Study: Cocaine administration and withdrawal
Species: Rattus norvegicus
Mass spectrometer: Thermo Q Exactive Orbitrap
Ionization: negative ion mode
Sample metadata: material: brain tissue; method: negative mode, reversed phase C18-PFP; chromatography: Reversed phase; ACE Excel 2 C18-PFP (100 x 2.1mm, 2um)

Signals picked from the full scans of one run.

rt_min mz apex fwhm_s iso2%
2.75 304.1 1.0e4 1 -
2.75 467.3 7.1e3 4 -
2.76 242.2 1.3e4 2 -
2.76 712.1 9.9e3 2 -
2.76 845.2 8.8e3 2 -
2.77 719.9 2.8e4 5 -
2.77 378.1 1.7e4 2 -
2.77 462.0 7.2e3 2 -
2.77 801.0 6.4e3 3 -
2.77 726.7 6.4e3 3 -
2.77 372.2 6.2e3 3 -
2.78 230.2 1.4e4 2 -
2.78 380.1 1.0e4 3 -
2.78 520.2 7.2e3 3 -
2.79 781.0 1.1e4 2 -
2.79 513.1 5.6e3 1 -
2.79 377.2 6.8e3 4 -
2.80 305.1 1.2e4 2 -
2.80 370.2 7.6e3 2 -
2.80 323.2 6.0e3 2 -
2.81 780.4 9.6e3 5 -
2.81 839.2 5.2e3 3 -
2.81 792.0 5.0e3 6 -
2.82 410.3 1.7e4 2 -
2.83 265.2 5.9e3 2 -
2.83 750.1 2.8e4 2 -
2.83 379.2 1.8e4 2 -
2.83 263.1 1.1e4 2 -
2.83 492.4 8.7e3 3 -
2.83 229.2 8.0e3 2 -
2.83 803.3 6.0e3 3 -
2.84 642.7 1.0e4 2 -
2.84 761.6 9.0e3 2 -
2.84 760.7 5.4e3 3 -
2.85 515.3 7.8e3 3 -
2.86 264.2 6.5e3 2 -
2.87 724.6 5.5e3 4 -
2.87 206.0 3.6e4 2 6
2.87 543.2 7.8e3 3 -
2.87 813.8 5.8e3 8 -
2.87 350.1 5.0e3 3 -
2.88 699.1 1.4e4 3 22
2.88 465.1 7.9e3 3 -
2.88 522.1 7.3e3 5 -
2.88 267.2 5.2e3 3 -
2.89 873.5 5.3e3 1 -
2.90 336.1 2.6e4 2 -
2.90 518.1 9.3e3 8 -
2.90 596.0 6.5e3 2 -
2.90 640.0 3.0e4 2 -
2.90 328.2 1.9e4 2 -
2.90 859.1 1.6e4 2 -
2.90 437.1 1.5e4 5 -
2.90 495.0 1.4e4 2 -
2.90 642.9 1.3e4 2 -
2.90 332.2 1.3e4 2 -
2.90 638.2 1.1e4 2 -
2.90 734.3 1.1e4 2 -
2.90 282.1 9.8e3 4 -
2.90 658.1 9.6e3 4 -
2.90 717.7 9.3e3 4 -
2.90 318.2 8.8e3 2 -
2.90 870.3 8.1e3 3 -
2.90 662.1 7.7e3 4 -
2.90 825.9 7.6e3 2 -
2.90 296.1 6.6e3 5 -
2.90 857.0 6.4e3 3 -
2.90 542.1 6.3e3 3 -
2.90 284.2 5.9e3 4 -
2.90 877.1 5.8e3 2 -
2.90 804.6 5.7e3 4 -
2.90 429.3 5.6e3 3 -
2.90 661.1 5.5e3 2 -
2.90 807.2 5.3e3 2 -
2.90 355.3 5.2e3 5 -
2.91 841.0 4.2e4 2 -
2.91 622.2 4.2e4 3 -
2.91 840.1 2.1e4 3 -
2.91 330.1 2.0e4 2 -
2.91 859.8 1.0e4 3 -
2.91 636.1 9.5e3 3 -
2.91 479.2 8.7e3 2 -
2.91 519.1 7.9e3 4 -
2.91 657.0 7.3e3 2 -
2.91 879.9 7.2e3 3 -
2.91 298.2 6.9e3 2 -
2.91 955.1 6.2e3 4 -
2.91 435.1 6.1e3 2 -
2.91 500.2 6.0e3 2 -
2.91 279.3 5.9e3 3 -
2.91 692.1 5.2e3 6 -
2.91 906.2 5.1e3 4 -
2.91 181.1 4.4e4 2 -
2.91 302.2 3.8e4 2 -
2.91 843.1 2.8e4 2 -
2.91 894.1 2.6e4 2 -
2.91 641.3 2.0e4 2 -
2.91 183.1 1.5e4 2 -
2.91 624.2 1.3e4 2 -
2.91 717.2 1.3e4 2 -
2.91 258.2 1.1e4 2 -
2.91 269.6 9.5e3 2 -
2.91 471.2 9.0e3 2 -
2.91 856.6 8.1e3 3 -
2.91 236.1 7.8e3 2 -
2.91 634.2 7.1e3 3 -
2.91 472.2 6.6e3 2 -
2.91 943.2 6.6e3 3 -
2.91 509.3 6.6e3 3 -
2.91 154.1 6.3e3 2 -
2.91 523.3 6.2e3 2 -
2.91 637.9 6.2e3 5 -
2.91 976.0 6.1e3 3 -
2.91 655.8 5.6e3 3 -
2.91 669.0 5.6e3 3 -
2.91 999.6 5.3e3 2 -
2.92 750.9 2.8e4 2 11
2.92 849.2 2.4e4 2 18
2.92 735.1 2.2e4 2 -
2.92 956.8 1.8e4 2 -
2.92 642.0 1.4e4 2 -
2.92 573.0 1.3e4 2 -
2.92 577.8 1.2e4 2 -
2.92 283.4 1.1e4 2 -
2.92 560.3 1.1e4 2 -
2.92 575.2 9.6e3 2 -
2.92 677.8 8.7e3 2 -
2.92 517.2 8.6e3 2 -
2.92 439.1 8.3e3 3 -
2.92 344.2 8.1e3 2 -
2.92 971.5 8.0e3 3 -
2.92 243.9 7.7e3 2 -
2.92 658.9 7.3e3 2 -
2.92 860.6 7.1e3 2 -
2.92 982.8 7.1e3 5 -
2.92 847.4 6.6e3 3 -
2.92 576.2 6.2e3 2 -
2.92 615.5 6.1e3 4 -
2.92 467.3 6.0e3 2 -
2.92 870.0 5.7e3 2 -
2.92 935.0 5.6e3 6 -
2.92 317.3 5.6e3 3 -
2.92 969.1 5.4e3 5 -
2.92 354.2 5.1e3 4 -
2.93 474.2 3.9e4 3 14
2.93 945.5 1.9e4 3 -
2.93 559.8 1.9e4 2 -
2.93 558.7 1.6e4 2 -
2.93 958.8 1.4e4 2 -
2.93 733.8 1.3e4 2 -
2.93 867.9 1.2e4 2 -
2.93 981.1 8.7e3 3 -
2.93 804.1 8.4e3 3 -
2.93 562.1 8.0e3 3 -
2.93 477.3 8.0e3 2 -
2.93 866.0 7.6e3 2 -
2.93 665.2 7.0e3 2 -
2.93 256.2 6.6e3 4 -
2.93 802.1 5.4e3 3 -
2.94 922.6 2.9e4 2 -
2.94 583.1 2.1e4 3 -
2.94 371.1 1.8e4 3 -
2.94 782.0 1.4e4 3 -
2.94 923.1 1.2e4 3 -
2.94 582.2 1.1e4 3 -
2.94 466.2 1.1e4 3 -
2.94 795.8 1.0e4 3 -
2.94 272.1 8.3e3 4 -
2.94 614.9 8.1e3 3 -
2.94 830.1 8.1e3 2 -
2.94 916.0 8.0e3 6 -
2.94 585.2 7.2e3 2 -
2.94 896.8 6.8e3 2 -
2.94 829.0 6.6e3 3 -
2.94 780.1 6.3e3 3 -
2.94 781.2 6.1e3 3 -
2.94 896.0 5.9e3 3 -
2.94 667.2 5.7e3 4 -
2.94 468.2 5.3e3 6 -
2.94 779.1 5.0e3 5 -
2.94 605.3 3.5e4 3 -
2.94 628.2 1.6e4 2 -
2.94 581.1 1.6e4 4 -
2.94 270.1 1.4e4 7 -
2.94 990.9 1.1e4 3 -
2.94 989.0 7.5e3 3 -
2.94 293.2 7.4e3 3 -
2.94 630.1 7.2e3 2 -
2.94 941.6 6.6e3 4 -
2.94 884.3 5.6e3 5 -
2.94 732.0 5.5e3 4 -
2.94 513.2 5.4e3 3 -
2.94 666.2 5.1e3 4 -
2.95 747.1 1.6e4 4 -
2.95 910.8 1.1e4 4 -
2.95 968.1 7.2e3 3 -
2.95 777.3 6.0e3 7 -
2.96 720.3 2.7e4 3 -
2.96 888.6 9.5e3 3 -
2.97 745.2 3.8e4 4 -
